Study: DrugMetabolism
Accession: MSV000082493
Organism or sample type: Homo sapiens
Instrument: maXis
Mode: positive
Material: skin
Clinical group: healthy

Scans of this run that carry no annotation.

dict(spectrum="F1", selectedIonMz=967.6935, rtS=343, ions=[(967.691,100),(233.173,14),(175.129,12),(117.087,7),(291.216,6),(115.071,6),(349.258,5),(262.193,5),(101.091,4),(204.153,3),(108.080,3),(195.146,3),(99.074,3),(367.267,2),(166.125,2),(159.134,2),(963.740,2),(137.100,2),(965.674,2),(657.474,2),(465.339,2),(541.393,2),(292.218,2),(349.755,2),(483.358,2),(965.627,2),(358.262,2),(224.169,2)])

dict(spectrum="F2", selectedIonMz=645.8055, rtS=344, ions=[(117.085,100),(175.130,78),(233.173,56),(115.070,42),(137.102,40),(108.080,40),(87.038,33),(291.213,24),(157.120,24),(643.468,21),(337.103,21),(166.124,21),(99.074,21),(367.266,19),(204.152,18),(101.089,17),(176.130,13),(231.156,12),(349.258,11),(234.178,10),(195.148,10),(81.024,9),(457.275,8),(200.113,8),(118.090,8),(483.355,7),(642.425,7),(541.385,7)])

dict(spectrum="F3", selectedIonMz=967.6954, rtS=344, ions=[(967.691,100),(175.130,21),(233.172,20),(291.214,12),(117.086,9),(320.237,8),(262.195,8),(157.118,7),(204.153,6),(349.261,6),(115.072,5),(159.136,5),(108.081,5),(137.101,5),(965.684,4),(101.090,4),(195.147,4),(166.126,4),(87.037,3),(158.122,3),(387.286,3),(483.351,3),(291.714,3),(350.261,3),(215.160,3),(407.303,2),(964.747,2),(367.278,2)])

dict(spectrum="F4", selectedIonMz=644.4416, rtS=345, ions=[(117.086,100),(175.130,71),(108.080,43),(233.173,34),(166.124,32),(87.038,30),(137.100,26),(99.075,23),(115.071,22),(157.118,17),(101.090,15),(204.152,14),(641.456,13),(200.119,12),(291.217,12),(349.257,12),(118.089,12),(229.138,11),(641.415,10),(642.443,9),(367.268,8),(176.134,8),(541.399,7),(159.137,7),(234.177,7),(203.121,6),(425.312,6),(173.112,5)])

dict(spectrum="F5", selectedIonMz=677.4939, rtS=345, ions=[(365.135,100),(337.104,39),(117.086,37),(175.129,25),(233.174,23),(137.103,19),(338.106,13),(366.137,13),(675.488,11),(195.146,10),(115.071,9),(262.194,9),(483.350,8),(675.458,7),(108.079,7),(291.215,7),(166.125,7),(204.156,6),(157.118,5),(99.075,4),(674.510,4),(675.369,4),(159.136,4),(311.293,4),(253.184,4),(292.221,3),(349.258,3),(367.267,3)])

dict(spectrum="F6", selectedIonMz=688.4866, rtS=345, ions=[(186.122,100),(117.085,95),(244.162,78),(215.143,75),(685.454,65),(273.185,57),(157.101,51),(233.172,49),(563.372,40),(621.417,35),(688.482,33),(447.287,32),(101.089,31),(686.458,27),(686.486,26),(679.466,26),(157.120,23),(99.075,22),(505.329,22),(81.023,22),(185.116,21),(564.393,20),(331.223,20),(291.219,19),(622.429,19),(673.399,18),(685.529,17),(389.245,17)])

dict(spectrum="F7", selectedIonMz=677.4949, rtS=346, ions=[(365.134,100),(175.129,83),(117.086,69),(337.104,51),(108.082,44),(137.103,42),(233.172,40),(166.124,27),(204.151,27),(291.216,20),(366.137,20),(234.175,17),(115.070,15),(99.074,15),(157.120,15),(309.224,11),(262.193,10),(101.090,9),(338.106,9),(425.317,9),(176.132,9),(195.146,8),(675.482,8),(349.258,8),(675.425,8),(87.038,7),(118.091,7),(291.720,6)])

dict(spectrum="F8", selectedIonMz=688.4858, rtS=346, ions=[(186.120,100),(215.142,66),(117.086,62),(505.331,60),(244.163,59),(175.130,40),(233.171,35),(447.292,32),(99.075,28),(157.100,27),(81.024,23),(302.208,22),(685.459,20),(331.215,19),(389.253,19),(621.421,19),(273.187,18),(115.069,18),(563.370,18),(686.452,18),(197.114,15),(429.289,14),(680.466,14),(349.260,12),(251.185,11),(390.255,11),(679.450,11),(603.405,11)])

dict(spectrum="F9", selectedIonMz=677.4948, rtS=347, ions=[(175.130,100),(365.135,88),(137.102,64),(233.173,60),(117.086,57),(108.080,55),(204.151,44),(337.104,35),(166.123,30),(262.194,26),(115.071,24),(157.117,21),(291.216,21),(366.136,18),(99.074,15),(87.038,14),(101.091,13),(425.309,11),(675.479,10),(320.237,10),(309.224,8),(367.270,8),(347.239,7),(677.487,7),(338.103,7),(224.171,6),(195.142,6),(234.176,6)])

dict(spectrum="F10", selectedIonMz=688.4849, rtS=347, ions=[(186.122,100),(117.086,90),(215.143,77),(244.166,63),(157.099,63),(175.129,56),(686.452,51),(505.333,47),(273.185,47),(447.294,43),(99.073,36),(389.253,33),(115.070,32),(563.379,31),(302.207,31),(157.118,27),(686.945,26),(81.025,26),(233.171,25),(621.425,21),(685.476,21),(679.462,20),(177.115,16),(360.249,15),(185.113,14),(331.225,14),(101.089,14),(564.383,14)])

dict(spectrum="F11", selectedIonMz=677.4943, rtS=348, ions=[(175.130,100),(233.172,96),(365.135,86),(117.086,71),(108.081,67),(204.151,65),(137.102,55),(337.102,43),(166.124,39),(262.193,35),(115.070,35),(291.216,27),(157.120,21),(87.037,19),(195.147,19),(99.074,19),(101.091,17),(367.269,16),(366.139,15),(176.132,13),(309.222,12),(425.313,10),(234.177,10),(675.480,10),(338.108,9),(349.253,8),(320.739,8),(291.718,7)])

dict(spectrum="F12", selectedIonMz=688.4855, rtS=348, ions=[(186.121,100),(244.163,99),(215.142,76),(117.086,75),(686.450,67),(175.130,65),(447.292,56),(273.187,55),(686.951,48),(505.335,47),(563.378,43),(157.100,43),(115.068,42),(81.023,36),(389.254,36),(233.171,36),(185.114,34),(331.216,29),(302.203,27),(291.218,21),(561.359,19),(99.074,18),(622.424,18),(679.456,18),(206.137,17),(503.322,17),(621.426,16),(313.199,14)])

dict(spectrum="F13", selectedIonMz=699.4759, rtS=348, ions=[(699.477,100),(697.495,5),(563.373,2),(696.994,2),(175.129,2),(679.454,2),(696.438,1),(331.235,1),(302.201,1),(108.079,1),(688.487,1),(695.545,1),(133.093,1),(389.261,1),(299.059,1),(688.977,1),(447.280,1),(621.422,1),(603.425,1),(697.431,1),(290.152,1),(552.645,1),(696.484,1),(166.087,1),(210.109,1),(234.179,1),(561.355,1),(505.339,1)])

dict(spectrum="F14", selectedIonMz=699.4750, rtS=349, ions=[(699.475,100),(697.500,4),(175.128,4),(273.184,3),(696.495,2),(186.124,2),(117.086,2),(87.042,2),(697.553,2),(697.965,2),(101.091,2),(244.163,2),(243.155,1),(233.175,1),(302.199,1),(564.423,1),(619.411,1),(697.420,1),(206.142,1),(387.240,1),(444.281,1),(345.221,1),(360.252,1),(451.348,1),(473.278,1),(99.079,1),(696.556,1),(697.695,1)])

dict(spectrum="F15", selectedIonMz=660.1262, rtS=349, ions=[(247.826,100),(496.328,85),(117.086,81),(389.250,77),(438.283,76),(409.267,75),(657.487,74),(186.121,70),(438.787,68),(467.308,62),(525.350,61),(81.024,60),(244.164,59),(380.243,59),(175.130,50),(409.773,50),(467.813,47),(302.206,47),(215.141,45),(325.218,44),(447.293,42),(99.075,41),(157.100,41),(658.485,41),(658.417,36),(273.188,36),(351.231,35),(233.174,35)])

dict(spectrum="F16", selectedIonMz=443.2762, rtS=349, ions=[(441.373,100),(443.279,21),(423.361,5),(440.393,5),(121.097,5),(287.233,5),(424.366,5),(133.098,4),(229.190,3),(207.170,2),(217.190,2),(299.234,2),(389.181,2),(188.150,2),(137.131,2),(109.099,2),(215.177,2),(427.320,2),(409.343,2),(425.377,2),(123.110,2),(203.179,2),(423.315,2),(333.285,2),(135.067,1),(175.067,1),(219.155,1),(245.154,1)])

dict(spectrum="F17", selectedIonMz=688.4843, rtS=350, ions=[(186.122,100),(185.114,57),(115.071,53),(244.165,46),(175.130,39),(447.291,39),(117.086,34),(273.187,31),(685.457,29),(684.958,29),(215.142,28),(389.252,24),(686.453,21),(233.171,21),(214.135,21),(505.333,20),(331.210,18),(679.451,17),(81.023,17),(157.100,16),(561.361,14),(173.112,13),(272.177,12),(301.194,12),(243.156,12),(387.234,12),(157.120,12),(621.418,12)])

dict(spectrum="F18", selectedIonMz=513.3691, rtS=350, ions=[(173.151,100),(81.025,52),(185.130,43),(115.105,29),(214.152,28),(231.193,27),(117.084,23),(511.394,22),(369.260,18),(175.131,14),(233.177,12),(387.279,12),(243.168,12),(495.331,12),(510.385,11),(193.119,11),(347.287,11),(101.092,11),(155.101,10),(174.147,10),(116.112,10),(371.238,10),(427.306,10),(282.325,9),(191.103,9),(405.314,9),(137.108,8),(510.361,8)])

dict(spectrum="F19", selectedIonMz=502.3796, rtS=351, ions=[(117.087,100),(115.107,88),(175.128,82),(173.149,33),(499.388,26),(233.168,24),(427.339,21),(500.386,20),(118.087,17),(176.129,15),(479.353,13),(462.345,12),(135.105,11),(234.188,11),(108.085,10),(251.191,10),(481.390,10),(484.367,10),(159.113,9),(261.109,9),(367.270,9),(439.358,9),(440.312,9),(189.127,8),(207.139,8),(406.365,8),(262.067,7),(425.345,7)])

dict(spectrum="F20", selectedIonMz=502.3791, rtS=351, ions=[(117.085,100),(173.148,26),(175.129,24),(115.108,23),(233.170,21),(427.342,15),(439.356,13),(499.365,11),(101.093,11),(461.334,10),(176.134,10),(500.341,8),(99.073,8),(479.348,8),(483.399,7),(137.102,7),(341.294,7),(116.110,6),(440.351,6),(321.236,5),(159.131,5),(174.159,5),(177.132,5),(500.373,5),(261.106,4),(231.204,4),(173.114,4),(118.091,4)])

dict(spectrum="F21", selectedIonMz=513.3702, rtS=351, ions=[(173.151,100),(115.107,61),(185.130,55),(117.089,38),(231.198,36),(214.154,19),(81.024,17),(233.175,17),(511.337,13),(159.137,12),(427.304,12),(291.236,12),(311.224,12),(355.281,11),(191.108,11),(511.372,10),(135.110,10),(99.112,10),(487.325,10),(233.915,9),(387.269,8),(167.103,8),(175.120,8),(203.148,8),(445.318,8),(510.435,8),(209.110,7),(290.243,7)])

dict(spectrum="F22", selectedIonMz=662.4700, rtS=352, ions=[(438.286,100),(467.312,100),(186.123,98),(175.130,88),(658.921,84),(409.265,75),(117.086,69),(389.249,69),(233.170,65),(215.142,65),(496.333,64),(247.828,64),(447.294,64),(659.443,60),(380.243,58),(267.174,55),(87.039,53),(438.786,51),(291.215,45),(166.125,44),(244.169,40),(554.362,37),(563.370,36),(108.081,34),(157.120,33),(467.811,33),(659.503,32),(505.335,32)])

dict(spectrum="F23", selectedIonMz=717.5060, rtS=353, ions=[(215.143,100),(117.086,70),(175.130,64),(244.165,63),(233.174,46),(186.123,46),(621.414,43),(447.295,41),(389.253,38),(302.204,36),(505.339,36),(273.186,34),(81.025,34),(99.074,34),(157.100,31),(325.198,31),(561.362,30),(679.455,30),(715.532,30),(563.370,29),(291.212,25),(313.197,22),(331.225,22),(619.401,21),(157.118,21),(101.091,20),(371.235,18),(302.705,17)])

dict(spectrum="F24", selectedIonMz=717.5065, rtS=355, ions=[(186.121,100),(117.086,72),(215.143,69),(244.163,54),(175.130,46),(157.100,45),(273.185,39),(81.025,34),(389.250,28),(233.173,28),(115.070,26),(563.378,23),(505.333,23),(99.075,20),(447.294,19),(331.225,18),(302.206,18),(185.114,17),(621.416,17),(101.090,15),(679.461,12),(291.214,10),(360.247,10),(302.709,8),(715.531,8),(506.339,8),(448.299,8),(313.198,8)])

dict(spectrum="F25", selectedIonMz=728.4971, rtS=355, ions=[(728.498,100),(337.104,15),(724.967,14),(725.470,9),(726.017,5),(726.529,3),(724.467,3),(726.472,3),(175.129,3),(233.173,3),(338.107,3),(725.543,2),(447.294,2),(186.122,2),(99.074,2),(117.086,2),(273.188,2),(157.103,2),(505.338,2),(679.457,2),(415.354,2),(389.252,2),(215.143,1),(725.954,1),(195.145,1),(108.083,1),(563.385,1),(166.127,1)])

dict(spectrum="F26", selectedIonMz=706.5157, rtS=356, ions=[(175.130,100),(117.086,85),(233.173,80),(108.080,70),(204.152,63),(137.103,48),(166.125,45),(291.216,43),(262.195,41),(702.954,39),(115.070,36),(365.135,29),(99.075,27),(703.450,20),(157.119,19),(87.038,17),(195.146,17),(101.090,17),(366.138,14),(425.309,13),(320.234,13),(349.257,11),(702.457,10),(483.353,9),(234.174,9),(291.717,9),(541.395,9),(309.228,8)])

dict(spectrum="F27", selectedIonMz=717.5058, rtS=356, ions=[(186.122,100),(117.085,75),(215.142,74),(175.130,68),(244.161,66),(157.100,58),(273.184,53),(447.293,48),(233.171,46),(302.207,44),(621.419,43),(115.070,41),(563.380,36),(81.025,36),(679.458,35),(505.333,35),(185.112,34),(389.253,33),(157.116,30),(99.075,29),(331.219,23),(448.300,22),(503.321,21),(101.091,20),(302.706,19),(387.234,18),(680.458,16),(622.420,16)])

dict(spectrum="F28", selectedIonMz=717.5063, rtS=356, ions=[(186.121,100),(215.143,86),(244.164,78),(117.087,69),(447.294,50),(563.374,45),(505.336,45),(175.130,43),(273.184,42),(185.112,39),(389.248,38),(302.208,38),(233.171,36),(621.414,35),(679.453,35),(157.101,34),(81.025,32),(115.070,30),(214.136,28),(302.706,26),(503.316,22),(331.227,18),(101.091,18),(622.421,16),(713.972,16),(564.378,16),(561.356,16),(387.235,16)])

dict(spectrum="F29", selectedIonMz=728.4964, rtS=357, ions=[(728.497,100),(724.971,7),(725.471,4),(117.086,3),(273.184,3),(215.145,3),(726.512,2),(724.455,2),(175.130,2),(115.072,2),(725.971,2),(166.127,2),(505.331,2),(726.020,2),(233.171,2),(725.552,2),(157.118,2),(244.162,2),(726.973,1),(302.205,1),(447.299,1),(99.079,1),(195.144,1),(505.360,1),(679.450,1),(725.604,1),(186.121,1),(133.081,1)])

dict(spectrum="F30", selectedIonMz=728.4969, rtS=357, ions=[(728.496,100),(724.979,5),(726.020,4),(175.132,3),(117.087,3),(505.332,3),(725.520,2),(186.119,2),(137.102,2),(725.468,2),(726.514,2),(726.991,2),(101.091,2),(108.080,2),(244.167,2),(337.104,2),(166.126,2),(621.416,2),(215.142,2),(415.356,2),(563.372,2),(717.508,2),(273.185,2),(331.228,2),(253.845,2),(302.212,2),(447.289,2),(389.258,1)])

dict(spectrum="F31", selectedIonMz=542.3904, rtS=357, ions=[(173.147,100),(185.130,80),(115.107,71),(214.154,60),(81.023,40),(231.191,39),(117.086,37),(175.132,36),(101.091,32),(539.384,26),(115.074,22),(487.318,20),(116.112,18),(369.262,17),(485.350,17),(174.156,16),(347.272,16),(283.278,16),(300.310,16),(503.355,16),(539.547,16),(272.194,15),(259.149,13),(233.175,13),(502.315,12),(390.144,12),(488.315,12),(539.452,12)])

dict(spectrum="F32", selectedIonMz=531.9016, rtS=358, ions=[(117.086,100),(175.131,77),(115.107,59),(173.152,36),(233.172,19),(282.276,18),(101.091,17),(133.083,17),(157.118,15),(349.269,14),(449.379,14),(291.215,10),(529.201,8),(115.066,8),(97.074,8),(528.876,7),(239.143,7),(116.126,7),(309.241,7),(118.087,6),(203.159,6),(231.831,6),(293.215,6),(135.098,6),(174.156,6),(433.408,6),(97.094,6),(193.135,6)])

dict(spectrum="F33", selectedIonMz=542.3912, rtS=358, ions=[(173.151,100),(115.107,65),(214.155,46),(185.131,43),(81.026,35),(117.086,29),(231.193,22),(539.418,19),(369.267,18),(175.130,17),(233.172,16),(101.090,13),(300.308,12),(283.280,11),(429.276,11),(371.236,10),(313.192,10),(427.304,9),(282.275,8),(311.217,8),(284.285,8),(503.353,7),(289.242,7),(215.156,6),(487.320,6),(539.532,6),(180.172,6),(485.322,6)])

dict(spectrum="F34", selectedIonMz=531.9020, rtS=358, ions=[(117.086,100),(175.128,49),(115.107,40),(173.152,34),(233.171,26),(291.217,11),(449.373,10),(176.132,9),(231.193,9),(118.087,9),(450.392,8),(101.087,7),(108.081,7),(292.218,6),(510.871,5),(425.316,5),(422.344,5),(159.136,5),(510.350,5),(174.151,4),(151.110,4),(234.173,4),(116.111,4),(299.303,4),(529.327,4),(349.258,4),(282.278,4),(117.065,3)])

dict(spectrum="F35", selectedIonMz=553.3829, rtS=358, ions=[(553.383,100),(471.367,41),(550.628,21),(551.632,14),(472.369,6),(551.339,3),(551.456,3),(550.415,3),(272.191,3),(551.417,2),(298.342,2),(173.150,2),(249.181,2),(550.346,2),(177.111,2),(536.456,2),(207.103,2),(471.278,2),(473.367,2),(81.029,1),(547.331,1),(530.513,1),(548.685,1),(387.331,1),(533.183,1),(550.693,1),(115.121,1),(171.147,1)])

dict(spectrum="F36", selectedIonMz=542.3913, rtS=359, ions=[(173.151,100),(115.106,65),(81.025,50),(117.085,30),(185.133,26),(175.129,22),(231.195,21),(214.154,19),(272.196,16),(539.545,15),(214.171,13),(233.168,11),(283.277,11),(539.427,10),(284.285,10),(429.290,8),(101.093,8),(289.247,8),(243.177,8),(116.110,7),(244.172,7),(501.333,7),(290.241,6),(430.288,6),(327.244,6),(369.293,6),(251.181,6),(369.269,6)])

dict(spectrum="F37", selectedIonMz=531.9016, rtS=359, ions=[(117.085,100),(115.106,58),(175.129,41),(173.149,39),(233.175,25),(118.087,16),(99.075,13),(176.130,13),(101.091,12),(282.286,11),(449.390,10),(529.333,10),(174.153,10),(133.081,10),(291.218,8),(81.067,7),(363.237,7),(349.258,7),(157.113,6),(199.150,6),(159.135,6),(83.072,5),(111.113,5),(135.092,5),(166.126,5),(116.111,5),(251.047,5),(529.407,5)])

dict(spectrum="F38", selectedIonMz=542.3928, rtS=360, ions=[(173.151,100),(115.106,95),(185.133,57),(175.128,48),(539.424,41),(81.024,38),(214.154,31),(284.280,29),(233.171,26),(231.195,23),(337.106,23),(174.157,22),(283.278,21),(300.310,21),(371.240,20),(540.419,18),(117.088,17),(539.534,17),(347.274,16),(299.302,14),(159.135,14),(301.313,13),(135.081,12),(503.356,12),(101.091,11),(261.148,10),(331.243,10),(427.327,10)])

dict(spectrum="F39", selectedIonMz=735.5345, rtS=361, ions=[(233.172,100),(175.129,78),(117.085,75),(337.104,46),(291.214,45),(108.080,42),(115.070,33),(137.103,32),(204.153,32),(733.540,32),(87.038,30),(157.117,28),(166.124,19),(262.194,16),(425.309,15),(195.147,15),(101.090,12),(309.230,12),(320.235,11),(234.179,11),(349.262,11),(438.287,10),(732.469,10),(483.350,9),(407.295,9),(320.738,9),(409.262,9),(329.242,8)])

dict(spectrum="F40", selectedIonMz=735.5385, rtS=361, ions=[(175.130,100),(117.087,82),(233.174,76),(262.195,54),(137.103,53),(166.125,34),(204.152,34),(291.216,32),(108.080,31),(733.536,27),(157.120,21),(115.070,20),(101.091,18),(195.146,17),(99.074,16),(425.313,14),(176.134,14),(337.103,13),(367.267,11),(234.177,10),(87.038,10),(541.395,8),(118.087,8),(292.225,8),(271.198,8),(224.170,7),(407.295,7),(349.261,6)])

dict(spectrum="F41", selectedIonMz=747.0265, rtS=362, ions=[(244.166,100),(186.123,97),(215.144,83),(117.085,66),(175.131,65),(273.186,57),(745.511,57),(745.179,56),(233.173,51),(621.420,50),(505.339,50),(389.251,41),(157.119,37),(447.290,35),(302.207,32),(744.845,32),(563.372,29),(679.460,27),(157.099,25),(302.711,25),(115.070,25),(331.209,23),(743.566,22),(177.114,21),(214.134,21),(360.250,20),(313.192,18),(737.491,17)])

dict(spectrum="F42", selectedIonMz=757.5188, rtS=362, ions=[(757.518,100),(754.491,6),(755.538,6),(755.603,5),(117.085,4),(755.041,4),(273.183,3),(754.582,3),(233.172,3),(621.419,2),(175.128,2),(215.145,2),(445.230,2),(753.529,2),(99.075,2),(302.215,2),(108.078,2),(755.988,2),(390.257,2),(680.466,2),(157.121,1),(578.519,1),(753.990,1),(371.230,1),(115.070,1),(291.218,1),(746.521,1),(389.248,1)])

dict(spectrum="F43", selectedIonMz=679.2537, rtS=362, ions=[(365.136,100),(337.103,40),(366.138,18),(338.107,7),(677.480,6),(676.787,5),(117.087,5),(367.141,4),(409.266,4),(267.172,4),(186.124,3),(676.492,3),(553.363,2),(437.278,2),(247.164,2),(670.965,2),(677.117,2),(467.816,2),(253.191,2),(438.286,2),(676.443,2),(467.319,2),(175.133,2),(380.235,2),(496.342,2),(662.462,2),(321.202,2),(272.179,2)])

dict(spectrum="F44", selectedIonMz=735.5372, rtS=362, ions=[(175.130,100),(233.173,97),(117.087,86),(204.152,68),(262.194,65),(108.081,51),(137.103,51),(166.125,45),(291.215,36),(115.070,32),(99.074,30),(157.118,26),(195.146,26),(231.157,19),(101.090,19),(320.235,17),(349.258,14),(367.267,14),(541.390,11),(87.038,11),(271.204,10),(291.722,9),(483.352,8),(176.135,8),(407.298,8),(599.436,8),(309.228,7),(79.057,7)])

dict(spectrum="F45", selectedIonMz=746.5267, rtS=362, ions=[(186.121,100),(244.164,76),(215.144,71),(273.184,71),(117.085,69),(175.130,54),(233.173,47),(302.208,46),(505.334,41),(157.118,41),(389.254,39),(744.843,35),(621.414,33),(737.502,32),(101.090,30),(563.375,30),(157.101,30),(447.294,27),(115.071,27),(331.228,24),(99.075,22),(81.025,22),(679.458,22),(360.247,18),(503.316,18),(506.337,16),(564.378,16),(448.296,16)])

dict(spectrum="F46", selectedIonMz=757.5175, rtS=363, ions=[(757.518,100),(755.046,5),(755.543,4),(117.085,3),(737.511,3),(175.128,2),(244.160,2),(337.102,2),(389.252,2),(157.097,2),(754.545,2),(115.070,1),(429.283,1),(746.531,1),(621.429,1),(233.169,1),(331.210,1),(445.227,1),(505.362,1),(679.461,1),(313.197,1),(443.329,1),(99.074,1),(248.162,1),(447.312,1),(754.982,1),(186.123,1),(349.261,1)])

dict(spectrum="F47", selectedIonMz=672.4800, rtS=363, ions=[(117.085,100),(175.130,72),(233.173,53),(108.081,37),(215.145,35),(87.037,27),(244.165,24),(619.406,20),(101.091,20),(273.188,19),(672.483,19),(669.467,17),(669.529,17),(159.138,16),(115.070,16),(447.297,16),(448.302,16),(670.474,15),(389.250,15),(670.518,15),(427.301,15),(116.073,14),(385.243,13),(166.122,12),(279.197,12),(137.101,12),(456.833,12),(291.215,12)])

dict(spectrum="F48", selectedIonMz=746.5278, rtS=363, ions=[(215.143,100),(244.164,93),(186.120,92),(175.130,72),(117.086,67),(273.185,67),(302.207,51),(505.335,45),(331.229,41),(157.099,39),(389.251,36),(157.118,35),(233.172,34),(447.290,34),(99.075,34),(621.419,32),(185.115,30),(563.375,28),(243.157,28),(115.071,27),(101.091,25),(679.461,24),(81.025,22),(744.840,22),(214.133,21),(737.508,21),(302.708,20),(206.136,18)])

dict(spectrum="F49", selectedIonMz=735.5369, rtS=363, ions=[(233.173,100),(175.130,94),(117.085,91),(137.103,66),(262.195,63),(108.081,59),(166.124,41),(291.215,37),(115.070,35),(204.152,35),(157.119,28),(99.074,25),(87.038,24),(101.090,17),(425.307,17),(176.130,15),(159.133,13),(483.356,13),(195.145,12),(291.717,12),(309.221,11),(367.268,11),(234.176,11),(224.166,10),(133.083,9),(320.234,9),(173.114,8),(349.259,8)])

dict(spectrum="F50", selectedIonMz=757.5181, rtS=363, ions=[(757.518,100),(755.545,4),(755.036,2),(755.596,2),(175.131,2),(505.337,1),(117.086,1),(754.539,1),(186.122,1),(389.255,1),(273.182,1),(756.001,1),(157.117,1),(445.217,1),(108.080,1),(215.138,1),(737.502,1),(337.105,1),(563.374,1),(621.427,1),(619.405,1),(746.522,1),(447.318,1),(233.173,1),(679.454,1),(302.204,1),(244.147,1),(291.226,1)])

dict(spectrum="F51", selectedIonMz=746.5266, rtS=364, ions=[(186.121,100),(215.143,74),(244.164,69),(117.086,68),(273.186,60),(175.129,50),(302.207,45),(447.293,39),(233.173,38),(505.334,31),(185.114,28),(679.463,27),(101.090,27),(157.116,25),(389.254,25),(157.102,25),(99.075,24),(621.417,24),(563.379,24),(115.070,22),(302.710,20),(81.025,18),(742.998,17),(243.155,17),(360.248,15),(744.845,15),(206.140,15),(503.318,15)])
